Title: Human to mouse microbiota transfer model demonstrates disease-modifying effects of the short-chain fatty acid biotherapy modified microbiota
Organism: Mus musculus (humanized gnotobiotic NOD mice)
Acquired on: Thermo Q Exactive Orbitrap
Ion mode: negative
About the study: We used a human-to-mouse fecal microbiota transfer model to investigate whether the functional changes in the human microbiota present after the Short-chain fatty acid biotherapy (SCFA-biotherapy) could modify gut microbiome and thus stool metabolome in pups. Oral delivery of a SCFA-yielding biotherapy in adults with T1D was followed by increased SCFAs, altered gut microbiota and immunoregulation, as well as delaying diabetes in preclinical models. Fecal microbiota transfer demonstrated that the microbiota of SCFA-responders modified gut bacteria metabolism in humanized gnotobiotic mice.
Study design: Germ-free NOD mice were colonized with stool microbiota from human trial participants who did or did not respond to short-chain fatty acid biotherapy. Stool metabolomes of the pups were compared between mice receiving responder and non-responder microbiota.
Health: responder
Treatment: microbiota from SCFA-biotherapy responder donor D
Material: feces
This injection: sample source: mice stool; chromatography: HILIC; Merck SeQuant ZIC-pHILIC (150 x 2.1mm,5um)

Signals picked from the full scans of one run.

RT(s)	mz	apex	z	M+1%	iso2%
658	181.0869	9.4e5	-	-	-
658	323.0778	7.5e5	-	-	-
658	261.0617	6.2e5	-	-	-
658	250.0934	4.6e5	-	-	-
658	283.0936	4.6e5	-	-	-
658	213.0880	3.8e5	-	-	-
658	180.0778	3.6e5	-	-	-
659	563.1396	1.1e6	1	32	-
659	397.1609	9.8e5	-	-	-
659	282.2520	3.8e5	-	-	-
660	175.0246	1.1e6	-	-	-
660	254.1031	8.2e5	-	-	-
660	374.1566	3.2e5	-	-	-
661	184.0330	5.2e5	-	-	-
661	415.0876	4.4e5	-	-	-
661	270.1102	4.3e5	-	-	-
662	231.0508	2.7e6	1	8	-
662	120.0503	1.1e6	-	-	-
662	309.1454	4.7e5	-	-	-
662	223.0612	4.5e5	-	-	-
662	333.1301	3.6e5	-	-	-
663	137.1044	2.1e6	-	-	-
663	259.0935	1.7e6	-	-	-
663	304.1033	5.7e5	-	-	-
663	211.0723	5.7e5	-	-	-
663	155.0350	4.8e5	-	-	-
663	221.0303	4.3e5	-	-	-
663	316.1514	4.3e5	-	-	-
663	361.1128	4.0e5	-	-	-
663	137.0243	3.8e5	-	-	-
663	147.0306	2.1e6	-	-	-
663	131.0906	7.0e5	-	-	-
663	241.0830	5.9e5	-	-	-
663	213.0517	3.6e5	-	-	-
663	181.0598	3.5e5	-	-	-
664	182.0128	1.2e6	-	-	-
664	360.1420	7.0e5	-	-	-
664	144.0301	5.1e5	-	-	-
664	178.0718	4.8e5	-	-	-
664	173.5398	4.5e5	-	-	-
665	276.0737	2.2e6	-	-	-
665	204.0302	1.5e6	-	-	-
665	261.1344	8.8e5	-	-	-
665	115.0035	6.9e5	-	-	-
665	341.0869	4.5e5	-	-	-
665	251.0228	4.2e5	-	-	-
665	177.0668	4.0e5	-	-	-
666	174.0771	3.0e6	1	9	-
666	285.0614	4.7e5	-	-	-
666	234.0520	4.3e5	-	-	-
666	171.0775	3.6e5	-	-	-
666	385.1716	3.1e5	-	-	-
667	215.0562	2.8e6	-	-	-
667	445.1390	8.6e5	-	-	-
667	189.0769	6.6e5	-	-	-
667	191.0199	3.7e5	-	-	-
667	283.1302	3.6e5	-	-	-
667	266.0664	3.2e5	-	-	-
668	182.0572	1.3e6	-	-	-
668	332.0777	1.0e6	1	20	-
668	230.0760	8.0e5	-	-	-
668	515.1557	3.1e5	-	-	-
669	250.0723	4.0e5	-	-	-
669	325.1161	3.9e5	-	-	-
670	166.0544	1.6e6	-	-	-
670	259.0710	3.7e5	-	-	-
670	172.0252	3.4e5	-	-	-
670	275.1130	3.4e5	-	-	-
670	164.5616	3.3e5	-	-	-
670	243.0618	3.2e5	-	-	-
671	202.0179	2.6e6	1	8	-
671	184.0614	1.9e6	1	12	-
671	246.0618	1.1e6	-	-	-
671	137.0355	1.1e6	-	-	-
671	197.0931	6.4e5	-	-	-
671	265.0933	5.4e5	-	-	-
671	325.0984	5.4e5	-	-	-
671	291.0723	4.7e5	-	-	-
671	159.0665	3.6e5	-	-	-
672	309.1069	2.5e6	1	12	-
672	116.0716	2.3e6	-	-	-
672	218.0667	1.2e6	-	-	-
672	191.0825	1.0e6	-	-	-
672	277.1289	7.9e5	-	-	-
672	189.0337	5.4e5	-	-	-
672	252.0876	5.3e5	-	-	-
673	273.0614	1.6e6	-	-	-
673	89.0242	1.3e6	-	-	-
673	219.0510	1.0e6	-	-	-
673	179.0824	9.6e5	-	-	-
673	455.0966	6.6e5	1	29	-
673	233.0778	5.7e5	-	-	-
673	323.1240	5.6e5	-	-	-
673	296.1002	5.0e5	-	-	-
673	173.1013	3.2e5	-	-	-
674	446.1776	1.7e6	1	21	-
674	239.1038	1.7e6	-	-	-
674	139.0072	6.7e5	-	-	-
674	470.1890	4.6e5	-	-	-
674	324.1054	3.7e5	-	-	-
674	157.0506	6.4e5	-	-	-
674	184.0251	5.5e5	-	-	-
674	178.0438	3.5e5	-	-	-
674	390.1300	3.2e5	-	-	-
675	122.9757	2.0e6	-	-	-
675	269.1143	1.3e6	-	-	-
675	197.0125	1.0e6	-	-	-
675	248.1226	9.7e5	1	19	-
675	118.9420	5.6e5	-	-	-
675	215.0671	5.1e5	-	-	-
675	152.0023	5.1e5	-	-	-
675	152.0355	5.0e5	-	-	-
675	405.1185	3.2e5	-	-	-
676	281.1146	1.5e6	-	-	-
676	319.0609	1.0e6	-	-	-
676	413.1681	9.1e5	1	30	-
676	421.1344	5.8e5	-	-	-
676	165.0767	3.9e5	-	-	-
676	184.0451	3.3e5	-	-	-
677	102.0196	5.0e5	-	-	-
677	292.0822	4.1e5	-	-	-
677	212.0675	3.4e5	-	-	-
677	273.0807	3.1e5	-	-	-
678	189.0880	9.2e5	-	-	-
678	188.0564	7.7e5	-	-	-
678	397.1862	4.2e5	-	-	-
678	196.0284	3.6e5	-	-	-
678	242.0282	3.6e5	-	-	-
679	449.1295	1.2e6	1	21	-
679	180.0278	9.4e5	-	-	-
679	181.0177	5.3e5	-	-	-
679	222.0982	4.7e5	-	-	-
679	108.0454	4.4e5	-	-	-
679	171.0663	3.7e5	-	-	-
679	294.0630	3.1e5	-	-	-
680	176.0023	7.1e5	-	-	-
680	317.0997	3.3e5	-	-	-
681	150.0410	3.5e5	-	-	-
681	170.5617	3.3e5	-	-	-
682	193.0173	6.2e5	-	-	-
682	210.0771	5.9e5	-	-	-
682	365.1354	5.4e5	-	-	-
682	355.1013	3.6e5	-	-	-
682	348.1199	3.1e5	-	-	-
683	350.1204	9.6e5	-	-	-
683	320.0986	6.3e5	-	-	-
683	154.0573	3.6e5	-	-	-
684	214.0832	5.8e5	-	-	-
684	219.0874	6.0e5	-	-	-
685	146.0459	2.2e6	-	-	-
685	282.0289	1.1e6	-	-	-
685	273.1337	4.2e5	-	-	-
686	257.0665	1.1e6	-	-	-
686	270.1098	4.9e5	-	-	-
686	236.0235	4.7e5	-	-	-
686	343.1140	4.5e5	-	-	-
687	300.1206	1.8e6	-	-	-
687	325.1533	5.8e5	-	-	-
687	219.0986	3.8e5	-	-	-
687	305.1502	3.3e5	-	-	-
687	171.0294	3.2e5	-	-	-
688	184.0727	3.3e5	-	-	-
689	172.0615	1.3e6	-	-	-
689	292.0496	1.1e6	-	-	-
689	278.1245	6.1e5	-	-	-
689	143.0588	5.4e5	-	-	-
690	327.0720	1.7e6	1	14	-
690	191.0560	1.4e6	-	-	-
690	232.0827	1.3e6	-	-	-
690	373.2083	3.4e5	-	-	-
691	175.0612	1.6e6	-	-	-
691	293.1083	3.8e5	-	-	-
692	185.0931	6.4e5	-	-	-
692	389.1730	6.2e5	-	-	-
692	193.0353	3.5e5	-	-	-
692	223.0461	3.3e5	-	-	-
693	267.0476	7.5e5	-	-	-
694	514.3243	1.9e6	1	28	-
694	313.1032	7.8e5	-	-	-
694	258.1097	5.9e5	-	-	-
694	303.1205	5.7e5	-	-	-
694	330.0496	3.9e5	-	-	-
694	740.4930	3.9e5	-	-	-
694	413.1259	3.8e5	-	-	-
694	293.1136	3.6e5	-	-	-
694	222.0695	3.3e5	-	-	-
694	170.0570	3.2e5	-	-	-
695	259.1299	2.5e6	1	13	8
695	202.0357	1.7e6	-	-	-
695	301.0505	6.8e5	-	-	-
695	241.0715	3.1e5	-	-	-
695	314.0868	3.8e5	-	-	-
695	191.0196	3.2e5	-	-	-
696	216.1135	2.1e6	-	-	-
696	275.0890	6.5e5	-	-	-
696	239.0675	4.7e5	-	-	-
696	121.0294	4.4e5	-	-	-
696	577.3267	3.8e5	-	-	-
696	364.1237	3.6e5	-	-	-
696	376.1143	3.2e5	-	-	-
697	343.1625	2.1e6	1	17	-
697	253.0355	1.3e6	-	-	-
697	176.0564	1.2e6	-	-	-
697	225.0645	6.8e5	-	-	-
697	256.1667	5.5e5	-	-	-
698	283.0785	2.2e6	-	-	-
698	346.0803	9.4e5	-	-	-
698	198.0884	7.5e5	-	-	-
698	445.1136	7.2e5	-	-	-
699	187.1087	2.0e6	-	-	-
699	129.0193	1.4e6	-	-	-
699	197.0455	1.1e6	-	-	-
699	220.0825	9.4e5	-	-	-
699	202.1197	7.9e5	-	-	-
699	249.1093	7.9e5	-	-	-
699	228.0514	4.7e5	-	-	-
700	321.0611	5.1e5	-	-	-
700	247.0459	3.8e5	-	-	-
700	391.1253	3.5e5	-	-	-
700	100.0403	3.1e5	-	-	-
701	193.0716	7.0e5	-	-	-
701	256.0592	4.7e5	-	-	-
701	160.0979	4.7e5	-	-	-
701	254.1147	4.0e5	-	-	-
701	320.0780	3.8e5	-	-	-
701	273.0933	3.4e5	-	-	-
702	147.0298	2.0e6	-	-	-
703	172.9914	8.9e5	-	-	-
704	165.0556	5.5e5	-	-	-
704	511.1771	4.3e5	-	-	-
704	259.0390	4.1e5	-	-	-
704	415.1757	4.1e5	-	-	-
704	138.0675	3.8e5	-	-	-
705	272.0891	2.8e6	-	-	-
705	175.0723	1.5e6	-	-	-
705	269.0780	5.7e5	-	-	-
705	87.0086	4.2e5	-	-	-
706	307.0856	3.1e6	-	-	-
706	133.0506	1.1e6	-	-	-
706	347.1463	9.3e5	-	-	-
706	396.1153	3.3e5	-	-	-
707	332.1463	3.3e5	-	-	-
708	153.0391	2.6e6	2	19	-
708	225.0990	9.4e5	-	-	-
708	289.0563	3.3e5	-	-	-
709	173.0079	1.3e6	-	-	-
709	345.0973	5.4e5	-	-	-
709	344.0806	4.0e5	-	-	-
710	273.1091	1.5e6	-	-	-
710	274.1410	1.3e6	1	20	-
710	213.0005	3.6e5	-	-	-
710	179.0209	3.3e5	-	-	-
710	308.0879	3.1e5	-	-	-
711	349.1618	5.2e5	-	-	-
711	87.0086	4.2e5	-	-	-
712	319.1147	1.3e6	-	-	-
712	329.1472	8.6e5	1	20	-
712	264.0609	7.7e5	-	-	-
712	123.0451	4.1e5	-	-	-
712	299.1248	3.6e5	-	-	-
712	277.0386	3.5e5	-	-	-
713	276.1086	1.1e6	-	-	-
713	152.9957	5.4e5	-	-	-
713	315.1197	5.1e5	-	-	-
713	263.0966	3.3e5	-	-	-
714	299.0998	3.1e6	1	16	-
714	220.0395	2.3e6	1	9	-
714	290.1224	6.4e5	-	-	-
714	347.1120	6.1e5	-	-	-
714	293.0880	5.5e5	-	-	-
714	279.1346	3.3e5	-	-	-
714	453.1503	3.1e5	-	-	-
715	431.0824	1.1e6	-	-	-
715	240.0874	6.2e5	-	-	-
715	174.0406	4.0e5	-	-	-
715	293.1081	3.6e5	-	-	-
715	217.0355	3.5e5	-	-	-
716	251.0773	1.9e6	-	-	-
716	218.0666	1.1e6	-	-	-
716	373.1728	6.6e5	-	-	-
716	181.0773	3.7e5	-	-	-
716	290.1420	3.7e5	-	-	-
717	317.0812	1.4e6	-	-	-
717	226.0388	5.6e5	-	-	-
717	368.0980	3.1e5	-	-	-
717	221.0232	8.7e5	-	-	-
717	234.0380	5.9e5	-	-	-
717	346.1618	5.8e5	-	-	-
717	181.0372	4.7e5	-	-	-
717	252.0493	3.2e5	-	-	-
717	181.0203	3.1e5	-	-	-
718	209.0665	2.3e6	-	-	-
718	250.0390	8.8e5	-	-	-
718	243.0258	7.5e5	-	-	-
718	581.1819	7.0e5	1	37	-
718	220.0613	5.8e5	-	-	-
718	311.1373	4.4e5	-	-	-
718	364.1145	3.8e5	-	-	-
718	121.0505	3.3e5	-	-	-
718	146.0822	3.1e5	-	-	-
719	312.0700	1.3e6	-	-	-
719	176.0352	1.1e6	-	-	-
719	374.0707	5.6e5	-	-	-
719	119.0501	4.8e5	-	-	-
719	135.0450	4.4e5	-	-	-
719	351.0884	3.3e5	-	-	-
720	178.0508	1.2e6	-	-	-
720	187.0610	5.5e5	-	-	-
720	137.0714	3.6e5	-	-	-
720	363.1086	3.2e5	-	-	-
721	238.0718	7.7e5	-	-	-
721	290.0611	4.4e5	-	-	-
721	425.1671	4.1e5	-	-	-
722	232.0283	5.6e5	-	-	-
723	123.9020	7.0e5	-	-	-
723	440.1397	4.4e5	-	-	-
723	181.0672	4.4e5	-	-	-
723	137.0715	3.7e5	-	-	-
723	113.0356	3.4e5	-	-	-
724	283.0391	2.3e6	1	25	-
724	249.0616	1.7e6	-	-	-
724	205.0348	1.0e6	-	-	-
724	298.1052	5.6e5	-	-	-
724	179.0722	4.8e5	-	-	-
724	208.0609	4.3e5	-	-	-
724	303.1074	4.1e5	-	-	-
724	213.0768	4.0e5	-	-	-
724	456.1723	3.8e5	-	-	-
724	258.1822	3.3e5	-	-	-
724	306.0870	3.1e5	-	-	-
725	173.0567	6.7e5	-	-	-
725	140.0352	3.7e5	-	-	-
726	205.0539	4.3e5	-	-	-
726	243.0619	4.1e5	-	-	-
726	255.0504	3.6e5	-	-	-
727	162.0308	1.1e6	-	-	-
727	329.1119	1.0e6	-	-	-
727	160.0401	5.9e5	-	-	-
727	87.0086	3.9e5	-	-	-
727	132.0301	3.2e5	-	-	-
727	119.0348	9.9e5	-	-	-
727	161.0090	5.6e5	-	-	-
727	400.1477	3.9e5	-	-	-
728	244.0460	2.4e6	-	-	-
728	239.1034	1.4e6	-	-	-
728	243.1238	1.2e6	1	15	-
728	185.0568	6.6e5	-	-	-
728	179.0350	6.4e5	-	-	-
728	353.1468	5.8e5	-	-	-
728	149.0226	5.1e5	-	-	-
728	179.0817	4.8e5	-	-	-
728	179.0393	4.8e5	-	-	-
728	519.1943	4.0e5	-	-	-
728	157.0253	3.3e5	-	-	-
729	203.0671	1.7e6	-	-	-
729	316.1153	1.5e6	1	19	-
729	202.0824	3.7e5	-	-	-
729	233.0278	3.5e5	-	-	-
730	204.0295	2.5e6	-	-	-
730	203.0924	1.2e6	-	-	-
730	206.0668	4.7e5	-	-	-
730	337.0949	4.5e5	-	-	-
730	370.1351	4.1e5	-	-	-
730	445.1521	3.5e5	-	-	-
730	198.0771	3.2e5	-	-	-
731	190.0544	1.2e6	-	-	-
731	171.0278	1.1e6	-	-	-
731	308.1013	9.0e5	-	-	-
731	131.0349	8.2e5	-	-	-
731	267.0529	3.9e5	-	-	-
732	316.0663	1.3e6	-	-	-
732	345.0807	6.3e5	-	-	-
732	385.0236	5.4e5	-	-	-
732	119.0482	4.9e5	-	-	-
732	277.1163	4.8e5	-	-	-
732	269.1256	3.9e5	-	-	-
732	389.1666	3.3e5	-	-	-
733	227.0560	1.4e6	-	-	-
733	389.0572	1.1e6	-	-	-
733	372.0255	9.5e5	-	-	-
733	569.1144	7.0e5	-	-	-
733	240.0990	5.1e5	-	-	-
733	218.9943	4.1e5	-	-	-
733	555.1347	3.4e5	-	-	-
733	127.0511	3.3e5	-	-	-
734	128.0716	1.6e6	-	-	-
734	207.0508	9.2e5	-	-	-
734	244.0935	7.4e5	-	-	-
734	149.0330	7.1e5	-	-	-
734	399.1521	7.0e5	-	-	-
734	302.0455	4.0e5	-	-	-
734	149.0616	3.6e5	-	-	-
734	268.0129	3.2e5	-	-	-
734	371.1441	3.1e5	-	-	-
735	381.0278	1.2e6	-	-	-
735	328.1159	5.1e5	-	-	-
735	170.9968	5.0e5	-	-	-
735	284.0548	3.3e5	-	-	-
736	395.1198	8.2e5	1	27	-
736	145.0616	6.8e5	-	-	-
